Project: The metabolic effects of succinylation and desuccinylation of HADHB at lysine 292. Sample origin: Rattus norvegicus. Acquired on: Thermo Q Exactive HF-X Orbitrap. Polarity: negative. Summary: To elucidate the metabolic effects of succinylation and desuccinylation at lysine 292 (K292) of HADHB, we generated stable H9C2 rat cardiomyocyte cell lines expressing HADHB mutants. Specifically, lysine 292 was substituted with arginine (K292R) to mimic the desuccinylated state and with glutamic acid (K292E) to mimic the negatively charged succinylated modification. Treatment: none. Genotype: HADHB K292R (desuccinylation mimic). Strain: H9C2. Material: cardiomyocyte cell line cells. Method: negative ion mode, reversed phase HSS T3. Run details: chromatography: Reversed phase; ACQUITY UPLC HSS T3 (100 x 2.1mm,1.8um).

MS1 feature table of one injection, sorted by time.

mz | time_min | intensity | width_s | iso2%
452.8036 | 0.96 | 4.7e6 | 7 | -
259.0223 | 0.96 | 3.8e6 | 13 | -
363.9252 | 0.96 | 3.7e6 | 5 | -
96.9805 | 0.96 | 3.1e6 | 15 | -
454.8009 | 0.96 | 2.7e6 | 10 | -
287.9860 | 0.96 | 2.7e6 | 6 | -
256.8763 | 0.96 | 2.6e6 | 9 | -
237.9875 | 0.96 | 2.6e6 | 3 | -
80.9621 | 0.96 | 2.5e6 | 8 | -
341.9431 | 0.96 | 2.0e6 | 4 | -
348.8199 | 0.96 | 1.8e6 | 9 | -
273.0378 | 0.97 | 4.2e6 | 9 | -
396.8425 | 0.97 | 4.0e6 | 10 | -
385.9625 | 0.97 | 2.9e6 | 4 | -
96.9550 | 0.97 | 2.0e6 | 5 | -
478.8279 | 0.97 | 1.9e6 | 7 | -
363.9811 | 0.97 | 1.8e6 | 4 | -
318.8762 | 0.99 | 5.3e6 | 7 | -
136.9165 | 0.99 | 5.1e6 | 25 | -
652.7987 | 0.99 | 4.8e6 | 4 | -
696.7650 | 0.99 | 3.3e6 | 6 | -
674.7807 | 0.99 | 3.1e6 | 5 | -
480.1122 | 0.99 | 2.8e6 | 6 | -
254.9018 | 0.99 | 2.6e6 | 8 | -
172.8984 | 0.99 | 2.2e6 | 11 | -
310.8638 | 0.99 | 2.2e6 | 11 | -
416.8277 | 0.99 | 1.9e6 | 11 | -
172.8420 | 0.99 | 1.8e6 | 10 | -
592.7788 | 0.99 | 1.5e6 | 4 | -
170.9011 | 1.00 | 5.2e6 | 9 | -
78.9556 | 1.00 | 4.7e6 | 8 | -
196.9505 | 1.00 | 3.5e6 | 6 | -
352.8601 | 1.00 | 3.2e6 | 10 | -
290.8608 | 1.00 | 2.8e6 | 10 | -
96.7186 | 1.00 | 2.7e6 | 12 | -
330.8779 | 1.00 | 2.3e6 | 5 | -
472.8170 | 1.00 | 2.0e6 | 7 | -
450.8371 | 1.00 | 1.9e6 | 8 | -
296.8944 | 1.00 | 1.5e6 | 4 | -
514.8007 | 1.01 | 3.3e6 | 9 | -
97.2191 | 1.01 | 2.6e6 | 7 | -
302.0650 | 1.02 | 1.5e6 | 8 | -
97.0293 | 1.02 | 1.2e6 | 8 | -
199.0184 | 1.04 | 1.7e6 | 11 | -
106.9796 | 1.06 | 1.0e6 | 5 | -
171.0063 | 1.06 | 8.9e5 | 5 | -
159.9645 | 1.07 | 2.4e6 | 10 | -
187.0965 | 1.07 | 1.1e6 | 5 | -
229.0485 | 1.09 | 3.2e6 | 6 | -
197.0216 | 1.10 | 4.3e6 | 14 | -
178.9395 | 1.10 | 8.7e5 | 6 | -
281.0539 | 1.11 | 1.1e6 | 4 | -
153.8677 | 1.12 | 4.8e6 | 7 | -
252.4900 | 1.12 | 4.4e6 | 5 | -
652.7993 | 1.12 | 4.3e6 | 3 | -
630.8184 | 1.12 | 3.2e6 | 5 | -
158.9245 | 1.12 | 2.8e6 | 7 | -
201.8010 | 1.12 | 2.8e6 | 13 | -
155.8645 | 1.12 | 2.7e6 | 13 | -
185.0214 | 1.12 | 2.0e6 | 13 | -
136.8908 | 1.14 | 5.2e6 | 5 | -
168.9901 | 1.14 | 4.4e6 | 4 | -
386.0321 | 1.14 | 4.0e6 | 4 | -
166.9742 | 1.14 | 2.6e6 | 4 | -
147.0291 | 1.14 | 2.6e6 | 7 | -
308.0991 | 1.14 | 2.4e6 | 288 | -
354.0434 | 1.14 | 1.8e6 | 4 | -
97.9583 | 1.15 | 4.5e6 | 3 | -
189.0347 | 1.15 | 3.8e6 | 6 | -
243.0625 | 1.15 | 3.7e6 | 7 | -
308.9778 | 1.15 | 3.6e6 | 3 | -
482.9595 | 1.15 | 3.3e6 | 6 | -
166.0170 | 1.15 | 3.0e6 | 3 | -
110.9748 | 1.15 | 3.0e6 | 12 | -
362.0505 | 1.15 | 3.0e6 | 4 | -
154.9180 | 1.15 | 2.8e6 | 11 | -
126.9969 | 1.15 | 2.7e6 | 5 | -
115.0025 | 1.15 | 2.4e6 | 11 | -
112.0138 | 1.15 | 2.1e6 | 4 | -
76.5183 | 1.15 | 2.1e6 | 4 | -
628.0551 | 1.15 | 2.0e6 | 16 | -
106.5044 | 1.15 | 2.0e6 | 3 | -
174.0400 | 1.15 | 2.0e6 | 12 | -
353.0040 | 1.15 | 2.0e6 | 4 | -
76.5206 | 1.15 | 1.8e6 | 3 | -
483.9804 | 1.15 | 1.4e6 | 11 | -
111.0074 | 1.16 | 4.0e6 | 4 | -
114.9323 | 1.16 | 3.4e6 | 13 | -
278.0432 | 1.16 | 3.4e6 | 3 | -
281.0362 | 1.16 | 3.3e6 | 4 | -
216.0430 | 1.16 | 2.9e6 | 3 | -
79.9563 | 1.16 | 1.6e6 | 6 | -
208.0279 | 1.16 | 1.5e6 | 5 | -
196.8941 | 1.17 | 3.6e6 | 6 | -
337.0989 | 1.17 | 2.7e6 | 3 | -
138.0350 | 1.17 | 1.6e6 | 6 | -
188.0554 | 1.17 | 1.4e6 | 5 | -
567.9598 | 1.17 | 1.4e6 | 16 | -
118.0287 | 1.19 | 4.1e6 | 5 | -
318.8759 | 1.19 | 1.5e6 | 7 | -
271.9403 | 1.19 | 1.5e6 | 8 | -
288.0064 | 1.20 | 4.4e6 | 6 | -
532.8419 | 1.20 | 2.7e6 | 4 | -
212.8863 | 1.20 | 2.5e6 | 11 | -
345.9636 | 1.20 | 1.3e6 | 4 | -
102.0550 | 1.20 | 1.2e6 | 11 | -
352.8603 | 1.20 | 1.2e6 | 10 | -
554.8177 | 1.21 | 2.5e6 | 9 | -
173.1072 | 1.21 | 2.4e6 | 4 | -
228.0019 | 1.21 | 2.2e6 | 6 | -
276.8848 | 1.21 | 2.1e6 | 4 | -
332.8443 | 1.21 | 2.1e6 | 5 | -
228.0635 | 1.21 | 2.0e6 | 9 | -
138.1276 | 1.21 | 1.4e6 | 4 | -
232.9019 | 1.21 | 1.3e6 | 6 | -
697.0414 | 1.21 | 1.1e6 | 4 | -
316.4204 | 1.21 | 1.1e6 | 10 | -
97.2192 | 1.21 | 1.1e6 | 4 | -
170.9011 | 1.21 | 9.4e5 | 14 | -
452.8041 | 1.21 | 9.2e5 | 9 | -
116.0704 | 1.22 | 4.6e6 | 29 | -
195.0892 | 1.22 | 3.3e6 | 6 | -
218.1030 | 1.22 | 2.6e6 | 6 | -
328.1674 | 1.22 | 1.4e6 | 5 | -
96.7185 | 1.22 | 1.4e6 | 4 | -
334.8417 | 1.22 | 1.2e6 | 6 | -
257.0902 | 1.24 | 3.3e6 | 13 | -
221.0666 | 1.24 | 2.3e6 | 67 | -
188.0451 | 1.24 | 1.6e6 | 4 | -
214.8835 | 1.24 | 1.6e6 | 9 | -
197.0860 | 1.24 | 1.0e6 | 4 | -
523.9942 | 1.25 | 1.5e6 | 7 | -
263.0435 | 1.25 | 1.1e6 | 4 | -
726.0283 | 1.25 | 1.0e6 | 8 | -
267.0735 | 1.25 | 6.5e5 | 9 | -
195.0358 | 1.26 | 1.9e6 | 8 | -
443.0190 | 1.26 | 1.3e6 | 4 | -
96.9515 | 1.26 | 1.3e6 | 10 | -
303.5354 | 1.26 | 1.1e6 | 5 | -
566.0466 | 1.26 | 9.9e5 | 8 | -
240.4844 | 1.26 | 9.6e5 | 11 | -
88.9869 | 1.26 | 8.7e5 | 15 | -
101.0194 | 1.26 | 6.6e5 | 12 | -
89.0181 | 1.26 | 6.3e5 | 4 | -
448.0057 | 1.27 | 2.3e6 | 34 | -
558.9008 | 1.27 | 1.6e6 | 70 | -
424.9766 | 1.27 | 1.2e6 | 4 | -
665.9398 | 1.27 | 9.6e5 | 6 | -
137.0268 | 1.27 | 8.7e5 | 4 | -
217.0278 | 1.27 | 8.0e5 | 6 | -
306.0974 | 1.27 | 7.7e5 | 3 | -
153.8677 | 1.27 | 7.4e5 | 22 | -
155.8643 | 1.27 | 5.8e5 | 5 | -
307.9776 | 1.27 | 5.3e5 | 25 | -
199.0363 | 1.29 | 2.9e6 | 3 | -
612.1453 | 1.29 | 2.9e6 | 4 | -
117.9275 | 1.29 | 2.2e6 | 16 | -
315.0031 | 1.29 | 2.1e6 | 6 | -
633.1298 | 1.29 | 2.1e6 | 5 | -
305.5691 | 1.29 | 1.8e6 | 3 | -
576.9062 | 1.29 | 1.5e6 | 4 | -
336.9857 | 1.29 | 9.6e5 | 7 | -
166.0504 | 1.29 | 6.8e5 | 39 | -
197.8076 | 1.29 | 5.5e5 | 5 | -
579.0242 | 1.30 | 1.9e6 | 7 | -
208.9824 | 1.30 | 1.4e6 | 8 | -
146.9822 | 1.30 | 1.2e6 | 6 | -
89.0170 | 1.30 | 8.9e5 | 5 | -
112.0143 | 1.30 | 7.4e5 | 4 | -
139.0390 | 1.30 | 6.0e5 | 16 | -
75.0078 | 1.31 | 1.8e6 | 22 | -
89.9948 | 1.31 | 9.5e5 | 8 | -
401.0159 | 1.31 | 9.0e5 | 8 | -
177.0398 | 1.31 | 7.5e5 | 103 | -
362.1023 | 1.31 | 7.5e5 | 10 | -
242.0794 | 1.31 | 6.9e5 | 33 | -
169.0609 | 1.31 | 6.6e5 | 16 | -
96.9861 | 1.31 | 5.9e5 | 4 | -
358.8590 | 1.31 | 5.0e5 | 5 | -
318.5112 | 1.31 | 4.9e5 | 8 | -
289.0088 | 1.32 | 3.1e6 | 8 | -
116.0342 | 1.32 | 2.6e6 | 79 | -
144.0291 | 1.32 | 6.2e5 | 13 | -
108.0445 | 1.32 | 5.5e5 | 6 | -
94.0288 | 1.32 | 5.0e5 | 4 | -
112.0506 | 1.33 | 4.9e6 | 337 | -
321.0543 | 1.33 | 4.8e6 | 5 | -
246.0163 | 1.33 | 2.6e6 | 5 | -
282.0834 | 1.33 | 2.0e6 | 9 | -
212.0900 | 1.33 | 1.5e6 | 11 | -
665.1009 | 1.33 | 1.3e6 | 8 | -
188.0451 | 1.33 | 1.1e6 | 5 | -
173.0082 | 1.33 | 8.3e5 | 13 | -
345.9636 | 1.33 | 7.5e5 | 6 | -
255.2167 | 1.33 | 6.3e5 | 7 | -
160.0607 | 1.33 | 5.0e5 | 10 | -
250.0484 | 1.35 | 3.0e6 | 8 | -
137.0345 | 1.35 | 1.2e6 | 70 | -
115.0582 | 1.35 | 6.9e5 | 18 | -
450.2345 | 1.36 | 1.2e6 | 4 | -
